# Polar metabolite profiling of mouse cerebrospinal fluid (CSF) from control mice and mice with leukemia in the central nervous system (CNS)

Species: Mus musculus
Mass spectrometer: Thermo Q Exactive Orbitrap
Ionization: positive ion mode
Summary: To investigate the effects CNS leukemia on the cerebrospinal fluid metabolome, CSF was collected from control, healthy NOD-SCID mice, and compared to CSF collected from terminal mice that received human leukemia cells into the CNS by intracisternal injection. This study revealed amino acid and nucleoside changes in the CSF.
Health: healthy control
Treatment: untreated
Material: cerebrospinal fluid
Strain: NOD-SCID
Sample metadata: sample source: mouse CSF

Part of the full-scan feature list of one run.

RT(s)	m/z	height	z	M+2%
262	136.061	5.2e5	-	-
262	238.092	3.9e5	-	-
262	121.069	3.1e5	-	-
264	203.055	1.9e6	-	-
264	112.039	1.7e6	-	-
264	143.087	1.3e6	-	-
264	143.086	1.1e6	-	-
264	178.107	4.9e5	-	-
264	139.039	2.8e5	-	-
264	143.071	2.7e5	-	-
264	269.065	2.4e5	-	-
264	602.019	2.2e5	-	-
264	96.044	2.2e5	-	-
264	273.144	2.1e5	-	-
265	187.071	1.1e6	-	-
265	160.097	6.9e5	-	-
265	294.112	4.6e5	-	-
265	222.133	3.6e5	-	-
265	133.076	2.7e5	-	-
265	97.076	2.3e5	-	-
265	266.123	2.1e5	-	-
265	269.076	2.1e5	-	-
265	265.081	2.0e5	-	-
265	445.935	2.0e5	-	-
265	167.045	1.9e5	-	-
265	256.967	1.9e5	-	-
265	399.082	1.9e5	-	-
267	107.060	1.7e6	1	-
267	143.076	1.3e6	-	-
267	221.058	3.1e5	-	-
267	184.097	2.4e5	-	-
267	420.956	1.8e5	-	-
269	144.078	1.7e6	-	-
269	143.077	8.8e5	-	-
269	115.086	8.6e5	-	-
269	841.947	8.3e5	-	-
269	245.076	5.4e5	-	-
269	491.982	3.8e5	-	-
269	419.964	3.6e5	-	-
269	291.174	3.1e5	-	-
269	246.060	2.4e5	-	-
269	224.102	1.9e5	-	-
270	130.159	1.9e6	-	-
270	120.068	3.3e5	-	-
270	113.023	1.9e5	-	-
270	145.069	1.8e5	-	-
272	295.109	1.6e6	-	-
272	271.128	2.5e5	-	-
273	243.049	1.0e6	-	-
273	270.116	5.5e5	-	-
273	129.104	3.6e5	-	-
273	122.060	2.8e5	-	-
273	191.081	2.3e5	-	-
273	299.104	1.9e5	-	-
275	286.091	2.4e6	1	-
275	218.138	2.0e6	1	-
275	115.063	6.6e5	-	-
275	184.108	5.7e5	-	-
275	233.149	2.4e5	-	-
275	128.042	2.2e5	-	-
275	125.107	2.1e5	-	-
275	272.123	2.0e5	-	-
276	166.072	7.2e5	-	-
276	258.169	5.1e5	-	-
276	114.062	3.6e5	-	-
276	114.070	3.2e5	-	-
276	231.069	2.0e5	-	-
276	184.181	2.0e5	-	-
276	387.223	1.9e5	-	-
278	141.066	2.5e6	1	-
278	224.055	1.2e6	-	-
278	128.034	7.3e5	-	-
278	272.076	6.6e5	-	-
278	199.071	6.2e5	-	-
278	230.149	5.0e5	-	-
278	284.075	4.1e5	-	-
278	215.139	3.4e5	-	-
278	145.133	3.1e5	-	-
278	233.091	2.9e5	-	-
278	446.003	2.7e5	-	-
278	178.071	2.4e5	-	-
278	413.098	2.3e5	-	-
280	88.076	1.7e6	-	-
280	164.082	6.1e5	-	-
280	314.086	3.5e5	-	-
280	259.044	1.9e5	-	-
280	257.186	1.9e5	-	-
280	350.107	1.8e5	-	-
281	278.086	2.2e6	1	-
281	149.071	1.7e6	-	-
281	157.060	1.6e6	1	-
281	241.154	1.2e6	1	-
281	254.093	9.4e5	-	-
281	295.120	7.6e5	-	-
281	237.105	6.0e5	-	-
281	388.253	4.4e5	-	-
281	228.159	4.3e5	-	-
281	115.050	3.6e5	-	-
281	344.227	2.8e5	-	-
281	119.060	2.7e5	-	-
281	300.201	2.7e5	-	-
281	195.122	2.5e5	-	-
281	297.117	2.5e5	-	-
281	287.232	2.3e5	-	-
281	364.989	2.2e5	-	-
281	346.112	2.2e5	-	-
281	457.144	1.9e5	-	-
283	140.143	5.5e5	-	-
283	194.091	2.2e5	-	-
283	431.783	2.0e5	-	-
284	139.058	1.8e5	-	-
286	213.196	6.1e5	-	-
286	304.102	5.3e5	-	-
286	257.094	2.5e5	-	-
288	334.112	1.0e6	-	-
288	146.117	7.3e5	-	-
288	182.094	5.9e5	-	-
288	181.053	1.8e5	-	-
289	233.113	6.0e5	-	-
289	154.097	5.2e5	-	-
289	297.165	2.8e5	-	-
289	358.244	2.2e5	-	-
291	229.154	8.3e5	-	-
291	223.100	4.3e5	-	-
291	140.107	3.4e5	-	-
291	322.112	3.2e5	-	-
291	282.117	2.2e5	-	-
294	120.102	2.5e6	-	-
294	210.123	2.1e6	1	-
294	165.066	1.0e6	-	-
294	154.159	1.9e5	-	-
295	814.932	2.3e6	-	-
295	221.092	9.1e5	-	-
295	208.118	8.5e5	-	-
295	190.086	2.8e5	-	-
295	305.086	2.5e5	-	-
295	192.113	2.1e5	-	-
295	178.117	2.0e5	-	-
295	417.996	1.9e5	-	-
295	250.051	1.8e5	-	-
297	247.092	1.1e6	-	-
297	199.116	4.1e5	-	-
297	217.139	3.8e5	-	-
297	158.090	3.7e5	-	-
297	140.079	3.6e5	-	-
297	207.112	2.6e5	-	-
297	131.049	2.5e5	-	-
297	817.930	1.9e5	-	-
299	301.138	1.2e6	1	-
299	111.081	1.1e6	-	-
299	118.065	6.8e5	-	-
299	337.196	5.9e5	-	-
299	206.044	4.4e5	-	-
299	144.081	3.7e5	-	-
299	152.107	3.5e5	-	-
299	244.128	2.9e5	-	-
299	309.165	1.8e5	-	-
300	128.101	1.7e6	-	-
300	103.054	7.2e5	-	-
300	150.076	5.4e5	-	-
300	149.060	3.6e5	-	-
300	156.113	3.1e5	-	-
300	169.084	2.3e5	-	-
300	238.071	2.2e5	-	-
300	107.049	1.8e5	-	-
300	120.076	1.8e5	-	-
302	124.085	4.7e5	-	-
302	245.058	3.9e5	-	-
302	254.124	2.0e5	-	-
305	276.190	8.5e5	-	-
305	182.190	5.2e5	-	-
305	166.093	2.3e5	-	-
305	120.044	1.8e5	-	-
307	160.060	1.1e6	-	-
307	373.123	6.0e5	-	-
307	292.102	4.7e5	-	-
307	180.065	3.0e5	-	-
307	235.128	1.8e5	-	-
308	115.039	5.0e5	-	-
310	112.050	8.8e5	-	-
310	233.065	5.6e5	-	-
310	262.164	2.4e5	-	-
310	262.175	2.4e5	-	-
311	183.076	1.8e6	1	-
311	173.082	3.2e5	-	-
311	235.092	1.9e5	-	-
313	103.039	5.0e5	-	-
313	254.093	4.7e5	-	-
313	364.123	3.5e5	-	-
313	295.120	2.6e5	-	-
313	418.007	2.4e5	-	-
314	173.084	6.5e5	-	-
314	330.081	5.5e5	-	-
314	265.139	1.8e5	-	-
316	137.046	1.7e6	-	-
318	199.180	1.1e6	1	-
318	173.084	6.3e5	-	-
318	203.074	5.9e5	-	-
318	116.034	3.7e5	-	-
318	266.113	3.4e5	-	-
